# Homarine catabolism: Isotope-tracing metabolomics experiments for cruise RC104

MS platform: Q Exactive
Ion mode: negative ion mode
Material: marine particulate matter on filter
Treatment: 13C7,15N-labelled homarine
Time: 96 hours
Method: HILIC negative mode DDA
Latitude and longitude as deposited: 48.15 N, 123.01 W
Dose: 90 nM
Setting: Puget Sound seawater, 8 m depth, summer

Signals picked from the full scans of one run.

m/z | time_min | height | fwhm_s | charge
112.9842 | 6.33 | 1.5e4 | 33 | -
327.0440 | 6.33 | 1.4e4 | 22 | -
265.0438 | 6.35 | 4.4e4 | 26 | -
95.9828 | 6.35 | 3.2e4 | 37 | -
327.0232 | 6.37 | 6.4e4 | 24 | -
123.9008 | 6.37 | 4.4e4 | 48 | -
96.9835 | 6.37 | 2.9e4 | 50 | -
91.0287 | 6.39 | 8.4e4 | 5 | -
138.0660 | 6.39 | 2.5e4 | 19 | -
97.0393 | 6.39 | 2.4e4 | 25 | -
61.9980 | 6.39 | 2.3e4 | 14 | -
193.0723 | 6.39 | 1.5e4 | 30 | -
61.0170 | 6.41 | 8.7e4 | 7 | -
112.0157 | 6.41 | 2.9e4 | 28 | -
113.0343 | 6.41 | 1.4e4 | 5 | -
61.1149 | 6.44 | 8.9e4 | 6 | -
212.8741 | 6.44 | 4.5e4 | 6 | -
107.9328 | 6.44 | 1.7e4 | 48 | -
61.0255 | 6.44 | 1.6e4 | 27 | -
328.0447 | 6.46 | 6.2e4 | 42 | 1
125.8979 | 6.46 | 1.6e4 | 79 | -
212.1323 | 6.48 | 2.7e4 | 17 | -
121.0282 | 6.48 | 2.1e4 | 18 | -
61.0164 | 6.50 | 1.0e5 | 9 | -
251.0781 | 6.50 | 2.6e4 | 27 | -
61.0365 | 6.50 | 2.1e4 | 8 | -
100.9447 | 6.52 | 2.4e4 | 23 | -
279.0386 | 6.52 | 1.6e4 | 25 | -
104.9267 | 6.56 | 1.5e4 | 126 | -
135.0298 | 6.59 | 1.5e4 | 5 | -
140.9851 | 6.61 | 6.1e4 | 29 | -
212.2383 | 6.61 | 1.7e4 | 8 | -
61.1150 | 6.63 | 7.8e4 | 10 | -
211.2786 | 6.63 | 4.0e4 | 10 | -
145.0507 | 6.63 | 3.1e4 | 12 | -
214.0801 | 6.65 | 1.1e5 | 8 | -
131.0349 | 6.65 | 2.5e4 | 10 | -
251.1033 | 6.65 | 1.7e4 | 57 | -
65.0132 | 6.67 | 4.5e4 | 5 | -
114.9327 | 6.67 | 1.6e4 | 88 | -
157.0510 | 6.67 | 1.5e4 | 11 | -
98.9652 | 6.69 | 2.0e4 | 10 | -
173.9832 | 6.74 | 3.9e4 | 34 | -
153.0045 | 6.74 | 3.8e4 | 29 | -
212.2359 | 6.74 | 3.8e4 | 8 | -
212.0162 | 6.76 | 3.2e4 | 24 | -
169.0972 | 6.76 | 2.8e4 | 122 | -
212.0252 | 6.76 | 2.1e4 | 41 | -
211.0663 | 6.76 | 1.6e4 | 30 | -
145.0508 | 6.78 | 7.0e4 | 10 | -
105.0444 | 6.78 | 6.4e4 | 11 | -
120.0554 | 6.78 | 5.4e4 | 13 | -
133.0507 | 6.78 | 4.7e4 | 8 | -
136.0504 | 6.78 | 4.5e4 | 9 | -
123.0551 | 6.78 | 4.3e4 | 15 | -
121.0506 | 6.78 | 4.1e4 | 9 | -
130.0397 | 6.78 | 3.8e4 | 11 | -
171.0665 | 6.78 | 3.7e4 | 15 | -
118.0397 | 6.78 | 3.3e4 | 11 | -
150.0661 | 6.78 | 3.1e4 | 12 | -
159.0659 | 6.78 | 2.1e4 | 14 | -
91.0287 | 6.80 | 9.5e4 | 5 | -
61.0009 | 6.82 | 9.7e4 | 10 | -
105.9346 | 6.82 | 3.5e4 | 69 | -
101.0342 | 6.82 | 1.4e4 | 56 | -
228.9312 | 6.87 | 3.8e4 | 50 | -
175.0965 | 6.87 | 1.6e4 | 37 | -
94.9125 | 6.87 | 1.6e4 | 8 | -
153.9969 | 6.89 | 3.7e4 | 32 | -
125.8990 | 6.89 | 2.6e4 | 22 | -
236.9791 | 6.89 | 1.8e4 | 17 | -
212.0267 | 6.89 | 1.5e4 | 12 | -
188.0918 | 6.94 | 2.1e4 | 55 | -
212.1228 | 6.94 | 2.0e4 | 106 | -
96.9761 | 6.98 | 8.3e4 | 69 | -
141.0002 | 6.98 | 7.1e4 | 63 | -
172.9568 | 6.98 | 4.1e4 | 33 | -
197.0048 | 6.98 | 3.3e4 | 25 | -
169.9277 | 6.98 | 2.0e4 | 5 | -
157.0120 | 7.00 | 9.4e4 | 17 | -
123.9007 | 7.00 | 5.5e4 | 50 | -
149.0597 | 7.00 | 1.6e4 | 79 | -
199.0367 | 7.03 | 4.9e4 | 50 | -
212.8741 | 7.03 | 4.7e4 | 30 | -
211.2791 | 7.03 | 4.2e4 | 16 | -
136.0270 | 7.03 | 2.6e4 | 16 | -
144.0554 | 7.03 | 1.5e4 | 10 | -
101.0230 | 7.05 | 4.6e4 | 74 | -
194.9049 | 7.05 | 2.4e4 | 53 | -
61.0166 | 7.07 | 1.0e5 | 6 | -
206.0460 | 7.07 | 1.9e4 | 121 | -
220.0082 | 7.07 | 1.8e4 | 24 | -
158.9334 | 7.07 | 1.4e4 | 42 | -
97.0393 | 7.09 | 6.3e4 | 14 | -
110.0346 | 7.09 | 6.1e4 | 10 | -
68.0128 | 7.09 | 4.6e4 | 5 | -
147.0660 | 7.09 | 2.5e4 | 9 | -
96.0077 | 7.09 | 2.4e4 | 19 | -
121.0394 | 7.09 | 1.7e4 | 26 | -
146.0711 | 7.09 | 1.5e4 | 11 | -
135.0663 | 7.09 | 1.4e4 | 10 | -
61.0168 | 7.11 | 1.1e5 | 7 | -
61.0254 | 7.11 | 1.6e4 | 6 | -
61.0006 | 7.13 | 1.1e5 | 14 | -
212.2377 | 7.13 | 2.8e4 | 9 | -
117.0544 | 7.13 | 2.7e4 | 42 | -
141.0181 | 7.15 | 9.6e4 | 41 | -
98.9545 | 7.15 | 1.6e4 | 50 | -
96.9760 | 7.17 | 8.0e4 | 16 | -
95.9747 | 7.17 | 5.0e4 | 182 | -
121.0282 | 7.17 | 2.9e4 | 26 | -
156.9420 | 7.17 | 2.2e4 | 38 | -
212.0545 | 7.20 | 9.8e4 | 33 | -
226.0827 | 7.20 | 3.2e4 | 17 | -
97.0281 | 7.20 | 2.6e4 | 41 | -
222.9140 | 7.20 | 1.4e4 | 40 | -
94.9733 | 7.20 | 1.3e4 | 47 | -
118.9407 | 7.22 | 2.9e4 | 67 | -
90.9322 | 7.22 | 1.7e4 | 87 | -
154.9462 | 7.22 | 1.7e4 | 66 | -
105.9880 | 7.24 | 4.2e4 | 44 | -
180.9571 | 7.24 | 2.7e4 | 43 | -
103.9975 | 7.24 | 1.6e4 | 14 | -
211.2784 | 7.30 | 4.6e4 | 24 | -
147.0663 | 7.30 | 2.5e4 | 18 | -
143.9144 | 7.30 | 1.8e4 | 56 | -
215.0819 | 7.30 | 1.7e4 | 92 | -
144.0555 | 7.30 | 1.6e4 | 21 | -
172.9568 | 7.32 | 5.1e4 | 43 | -
105.9880 | 7.32 | 4.2e4 | 5 | -
212.1240 | 7.32 | 1.7e4 | 22 | -
246.9292 | 7.32 | 1.6e4 | 26 | -
103.9188 | 7.32 | 1.3e4 | 24 | -
157.0146 | 7.34 | 8.7e4 | 10 | -
235.9530 | 7.34 | 2.4e4 | 20 | -
96.9760 | 7.36 | 7.8e4 | 19 | -
133.0507 | 7.36 | 3.1e4 | 20 | -
159.0665 | 7.36 | 3.1e4 | 13 | -
204.9123 | 7.36 | 1.8e4 | 73 | -
94.9851 | 7.36 | 1.4e4 | 25 | -
61.0004 | 7.39 | 1.0e5 | 7 | -
123.0187 | 7.39 | 1.5e4 | 10 | -
108.0190 | 7.39 | 1.5e4 | 37 | -
162.9589 | 7.41 | 5.5e4 | 71 | -
78.9175 | 7.41 | 2.7e4 | 21 | -
188.9384 | 7.44 | 5.1e4 | 70 | -
155.0814 | 7.44 | 3.0e4 | 9 | -
168.0491 | 7.44 | 2.9e4 | 51 | -
158.0071 | 7.46 | 6.8e4 | 244 | -
211.2789 | 7.46 | 3.8e4 | 16 | -
305.1114 | 7.46 | 1.5e4 | 18 | -
61.0171 | 7.48 | 3.9e4 | 12 | -
212.1321 | 7.50 | 2.9e4 | 24 | -
230.1138 | 7.50 | 1.9e4 | 26 | -
90.0084 | 7.50 | 1.6e4 | 19 | -
212.0938 | 7.52 | 1.0e5 | 46 | -
61.0167 | 7.52 | 1.0e5 | 14 | -
145.0508 | 7.52 | 8.6e4 | 9 | -
130.0398 | 7.52 | 4.8e4 | 5 | -
131.0350 | 7.52 | 4.7e4 | 5 | -
118.0397 | 7.52 | 4.5e4 | 5 | -
134.0347 | 7.52 | 4.4e4 | 7 | -
140.9644 | 7.52 | 3.5e4 | 59 | -
121.0506 | 7.52 | 3.3e4 | 22 | -
157.0509 | 7.52 | 2.9e4 | 23 | -
186.0775 | 7.52 | 2.8e4 | 9 | -
147.0665 | 7.52 | 2.8e4 | 8 | -
96.9104 | 7.52 | 2.1e4 | 12 | -
94.9125 | 7.52 | 1.9e4 | 10 | -
135.0552 | 7.52 | 1.5e4 | 15 | -
139.0152 | 7.55 | 2.2e4 | 8 | -
212.0256 | 7.55 | 1.5e4 | 81 | -
157.0147 | 7.57 | 1.0e5 | 81 | -
166.9563 | 7.59 | 3.9e4 | 85 | -
158.9552 | 7.61 | 1.8e4 | 14 | -
61.0026 | 7.61 | 1.7e4 | 30 | -
61.1153 | 7.63 | 2.0e4 | 9 | -
101.0594 | 7.66 | 6.2e4 | 153 | -
126.9943 | 7.66 | 2.7e4 | 12 | -
134.8637 | 7.66 | 1.4e4 | 62 | -
135.0298 | 7.68 | 1.7e4 | 6 | -
211.2790 | 7.72 | 3.5e4 | 10 | -
121.0282 | 7.72 | 3.5e4 | 33 | -
252.9370 | 7.72 | 1.4e4 | 13 | -
228.0693 | 7.76 | 2.7e4 | 58 | -
132.8666 | 7.76 | 2.1e4 | 60 | -
93.9716 | 7.76 | 1.4e4 | 15 | -
159.0764 | 7.78 | 5.4e4 | 27 | -
134.0460 | 7.78 | 4.4e4 | 43 | -
163.0613 | 7.78 | 2.4e4 | 12 | -
94.9916 | 7.78 | 1.8e4 | 52 | -
145.0507 | 7.81 | 7.7e4 | 14 | -
125.0343 | 7.81 | 2.4e4 | 20 | -
124.0004 | 7.81 | 1.7e4 | 24 | -
123.0187 | 7.81 | 1.5e4 | 15 | -
71.0125 | 7.83 | 4.1e4 | 28 | -
61.0364 | 7.83 | 1.8e4 | 16 | -
179.0745 | 7.85 | 5.0e4 | 15 | -
129.0180 | 7.85 | 4.2e4 | 16 | -
160.0603 | 7.85 | 4.0e4 | 23 | -
123.9008 | 7.85 | 3.5e4 | 56 | -
113.0231 | 7.85 | 2.3e4 | 20 | -
258.0802 | 7.85 | 2.2e4 | 16 | -
91.0023 | 7.85 | 1.9e4 | 16 | -
215.9929 | 7.85 | 1.8e4 | 128 | -
125.0151 | 7.85 | 1.5e4 | 20 | -
242.0698 | 7.85 | 1.4e4 | 17 | -
133.0493 | 7.88 | 4.2e4 | 16 | -
102.9873 | 7.88 | 2.5e4 | 29 | -
131.0337 | 7.88 | 2.1e4 | 27 | -
195.0501 | 7.88 | 1.9e4 | 20 | -
100.0026 | 7.88 | 1.4e4 | 26 | -
84.9893 | 7.90 | 2.9e4 | 26 | -
61.1153 | 7.90 | 2.2e4 | 23 | -
196.0607 | 7.90 | 2.1e4 | 22 | -
129.0308 | 7.90 | 2.0e4 | 11 | -
175.0606 | 7.90 | 1.8e4 | 15 | -
150.0161 | 7.92 | 3.6e4 | 23 | -
159.0665 | 7.92 | 3.4e4 | 14 | -
149.0457 | 7.92 | 2.8e4 | 14 | -
198.0777 | 7.92 | 1.8e4 | 12 | -
139.0501 | 7.92 | 1.4e4 | 35 | -
162.0760 | 7.95 | 1.0e5 | 16 | -
161.0444 | 7.95 | 9.1e4 | 19 | -
125.9895 | 7.95 | 9.1e4 | 19 | -
146.9722 | 7.95 | 8.7e4 | 37 | -
148.0426 | 7.95 | 7.5e4 | 14 | -
122.9744 | 7.95 | 4.5e4 | 25 | -
82.0284 | 7.96 | 1.0e5 | 8 | -
79.9560 | 7.96 | 9.3e4 | 16 | -
68.0128 | 7.96 | 7.1e4 | 8 | -
144.9565 | 7.96 | 5.7e4 | 20 | -
107.0237 | 7.96 | 5.3e4 | 17 | -
163.0614 | 7.96 | 4.8e4 | 8 | -
122.0347 | 7.96 | 4.1e4 | 18 | -
66.0084 | 7.96 | 3.9e4 | 15 | -
76.9867 | 7.96 | 3.4e4 | 5 | -
65.9972 | 7.96 | 3.2e4 | 40 | -
108.0554 | 7.96 | 3.2e4 | 6 | -
368.0686 | 7.96 | 3.1e4 | 12 | -
146.0711 | 7.96 | 3.0e4 | 10 | -
134.0711 | 7.96 | 2.7e4 | 21 | -
113.0343 | 7.96 | 2.5e4 | 12 | -
109.0281 | 7.96 | 2.4e4 | 9 | -
137.0232 | 7.96 | 2.0e4 | 18 | -
238.1272 | 7.96 | 1.9e4 | 14 | -
144.0654 | 7.96 | 1.9e4 | 21 | -
61.0128 | 7.96 | 1.5e4 | 18 | -
61.0168 | 7.99 | 1.1e5 | 5 | -
61.0003 | 7.99 | 1.1e5 | 17 | -
109.0046 | 7.99 | 6.3e4 | 14 | -
272.9718 | 7.99 | 5.6e4 | 12 | -
671.1816 | 7.99 | 1.5e4 | 14 | -
164.0455 | 7.99 | 1.4e4 | 19 | -
129.0180 | 8.01 | 5.3e4 | 24 | -
164.9703 | 8.01 | 4.2e4 | 16 | -
256.0856 | 8.01 | 2.1e4 | 37 | -
146.0348 | 8.01 | 1.7e4 | 13 | -
125.0160 | 8.01 | 1.6e4 | 10 | -
103.0387 | 8.03 | 2.9e4 | 21 | -
61.9979 | 8.03 | 2.7e4 | 9 | -
118.9407 | 8.03 | 1.5e4 | 36 | -
191.0188 | 8.05 | 7.6e4 | 18 | -
162.0410 | 8.05 | 2.4e4 | 15 | -
189.0871 | 8.05 | 1.7e4 | 38 | -
212.8761 | 8.05 | 1.6e4 | 17 | -
145.0507 | 8.07 | 9.4e4 | 6 | -
266.0891 | 8.07 | 7.2e4 | 17 | -
155.0086 | 8.07 | 2.5e4 | 17 | -
135.0299 | 8.09 | 2.3e4 | 12 | -
152.9851 | 8.09 | 2.3e4 | 10 | -
186.9649 | 8.09 | 2.2e4 | 31 | -
123.0187 | 8.09 | 1.8e4 | 19 | -
139.9743 | 8.09 | 1.5e4 | 32 | -
121.0282 | 8.12 | 3.4e4 | 36 | -
212.0174 | 8.12 | 3.4e4 | 18 | -
92.0240 | 8.14 | 1.1e5 | 8 | -
120.0554 | 8.14 | 1.1e5 | 9 | -
61.0166 | 8.14 | 8.7e4 | 7 | -
171.0665 | 8.14 | 5.1e4 | 9 | -
111.0550 | 8.14 | 3.7e4 | 9 | -
196.0276 | 8.14 | 3.6e4 | 15 | -
96.0553 | 8.14 | 3.2e4 | 15 | -
108.0190 | 8.14 | 3.0e4 | 33 | -
116.0340 | 8.14 | 2.8e4 | 15 | -
198.0778 | 8.14 | 2.7e4 | 10 | -
189.0395 | 8.14 | 2.6e4 | 22 | -
177.0772 | 8.14 | 2.5e4 | 28 | -
66.0084 | 8.14 | 2.4e4 | 9 | -
121.0394 | 8.14 | 2.3e4 | 35 | -
215.0818 | 8.14 | 1.7e4 | 25 | -
98.0346 | 8.14 | 1.6e4 | 25 | -
94.0285 | 8.14 | 1.4e4 | 5 | -
155.0008 | 8.15 | 1.6e4 | 12 | -
298.9561 | 8.15 | 1.5e4 | 28 | -
96.9760 | 8.18 | 8.2e4 | 38 | -
267.0731 | 8.18 | 5.6e4 | 16 | -
211.2787 | 8.18 | 3.8e4 | 19 | -
214.0804 | 8.20 | 1.1e5 | 9 | -
209.9681 | 8.22 | 5.5e4 | 31 | -
99.9244 | 8.22 | 2.4e4 | 47 | -
206.0459 | 8.22 | 1.4e4 | 31 | -
119.0336 | 8.24 | 3.6e4 | 25 | -
164.0342 | 8.24 | 2.5e4 | 40 | -
228.9313 | 8.24 | 1.8e4 | 18 | -
179.0550 | 8.24 | 1.5e4 | 17 | -
116.9582 | 8.27 | 2.0e4 | 19 | -
188.9384 | 8.27 | 1.9e4 | 18 | -
114.9004 | 8.27 | 1.5e4 | 30 | -
61.0179 | 8.29 | 5.6e4 | 5 | -
203.0818 | 8.29 | 3.1e4 | 21 | -
162.9589 | 8.29 | 2.8e4 | 25 | -
154.9462 | 8.29 | 1.7e4 | 25 | -
89.0131 | 8.29 | 1.4e4 | 14 | -
96.9760 | 8.31 | 7.8e4 | 8 | -
211.9115 | 8.31 | 4.8e4 | 6 | -
119.0600 | 8.31 | 1.4e4 | 18 | -
141.0293 | 8.31 | 1.4e4 | 12 | -
131.0350 | 8.33 | 6.8e4 | 14 | -
130.0397 | 8.33 | 5.8e4 | 10 | -
122.0346 | 8.33 | 5.6e4 | 16 | -
133.0507 | 8.33 | 4.4e4 | 20 | -
163.0615 | 8.33 | 4.4e4 | 21 | -
122.9663 | 8.33 | 4.0e4 | 23 | -
162.0662 | 8.33 | 2.8e4 | 30 | -
144.0555 | 8.33 | 2.4e4 | 39 | -
90.0084 | 8.33 | 2.4e4 | 16 | -
194.9049 | 8.33 | 2.2e4 | 23 | -
172.0617 | 8.33 | 2.0e4 | 14 | -
189.0771 | 8.33 | 2.0e4 | 35 | -
94.9916 | 8.33 | 1.7e4 | 13 | -
133.0395 | 8.33 | 1.7e4 | 19 | -
190.0725 | 8.33 | 1.6e4 | 10 | -
160.0505 | 8.33 | 1.5e4 | 13 | -
187.0615 | 8.33 | 1.5e4 | 16 | -
100.9447 | 8.33 | 1.5e4 | 23 | -
156.0556 | 8.33 | 1.5e4 | 17 | -
96.9104 | 8.33 | 1.4e4 | 20 | -
212.2358 | 8.34 | 4.1e4 | 9 | -
148.9606 | 8.34 | 1.3e4 | 13 | -
172.9569 | 8.37 | 5.2e4 | 25 | -
180.9570 | 8.37 | 3.8e4 | 21 | -
156.9420 | 8.37 | 3.6e4 | 20 | -
194.0299 | 8.37 | 1.5e4 | 8 | -
222.9141 | 8.37 | 1.5e4 | 21 | -
235.9530 | 8.39 | 3.3e4 | 17 | -
175.0615 | 8.39 | 2.9e4 | 11 | -
167.9306 | 8.39 | 2.4e4 | 12 | -
246.9292 | 8.39 | 1.9e4 | 10 | -
178.8144 | 8.39 | 1.5e4 | 8 | -
126.9037 | 8.39 | 1.4e4 | 26 | -
140.9644 | 8.41 | 5.9e4 | 24 | -
154.0498 | 8.43 | 4.9e4 | 17 | -
105.9880 | 8.43 | 4.3e4 | 76 | -
138.0660 | 8.43 | 3.5e4 | 28 | -
132.9831 | 8.43 | 2.2e4 | 18 | -
149.0457 | 8.43 | 2.2e4 | 13 | -
76.9866 | 8.43 | 2.0e4 | 23 | -
113.0343 | 8.43 | 1.9e4 | 20 | -
283.0779 | 8.43 | 1.8e4 | 12 | -
176.0318 | 8.43 | 1.7e4 | 12 | -
140.0453 | 8.43 | 1.4e4 | 11 | -
137.0344 | 8.46 | 3.9e4 | 26 | -
212.1325 | 8.46 | 2.9e4 | 17 | -
165.0182 | 8.46 | 1.5e4 | 13 | -
345.1298 | 8.46 | 1.5e4 | 14 | -
163.8953 | 8.48 | 7.6e4 | 8 | -
165.8933 | 8.48 | 7.0e4 | 6 | -
61.0167 | 8.48 | 6.5e4 | 4 | -
212.0191 | 8.50 | 2.4e4 | 10 | -
87.0074 | 8.50 | 2.2e4 | 79 | -
185.0211 | 8.53 | 2.5e4 | 12 | -
118.9101 | 8.53 | 2.4e4 | 6 | -
141.0002 | 8.54 | 9.1e4 | 57 | -
212.1303 | 8.54 | 4.5e4 | 23 | -
212.2364 | 8.54 | 4.4e4 | 34 | -
138.9061 | 8.54 | 2.0e4 | 8 | -
173.0822 | 8.54 | 1.9e4 | 10 | -
212.8741 | 8.56 | 8.0e4 | 24 | -
211.2784 | 8.56 | 7.8e4 | 7 | -
160.9531 | 8.56 | 1.9e4 | 5 | -
176.0918 | 8.56 | 1.7e4 | 6 | -
61.0161 | 8.58 | 8.6e4 | 13 | -
148.1120 | 8.58 | 5.8e4 | 36 | -
307.6769 | 8.58 | 5.4e4 | 53 | -
298.6856 | 8.58 | 3.9e4 | 6 | -
114.0183 | 8.58 | 2.8e4 | 15 | -
212.0257 | 8.58 | 2.6e4 | 10 | -
212.0170 | 8.60 | 4.8e4 | 39 | -
332.8825 | 8.60 | 2.7e4 | 27 | -
178.8465 | 8.60 | 2.4e4 | 23 | -
212.1225 | 8.60 | 2.4e4 | 34 | -
61.0356 | 8.63 | 4.2e4 | 47 | -
302.0248 | 8.63 | 2.4e4 | 19 | -
61.0360 | 8.65 | 8.7e4 | 28 | -
80.8771 | 8.65 | 7.0e4 | 12 | -
211.9115 | 8.65 | 6.2e4 | 13 | -
212.2382 | 8.65 | 3.9e4 | 10 | -
80.9537 | 8.65 | 3.9e4 | 27 | -
103.9975 | 8.65 | 3.3e4 | 20 | -
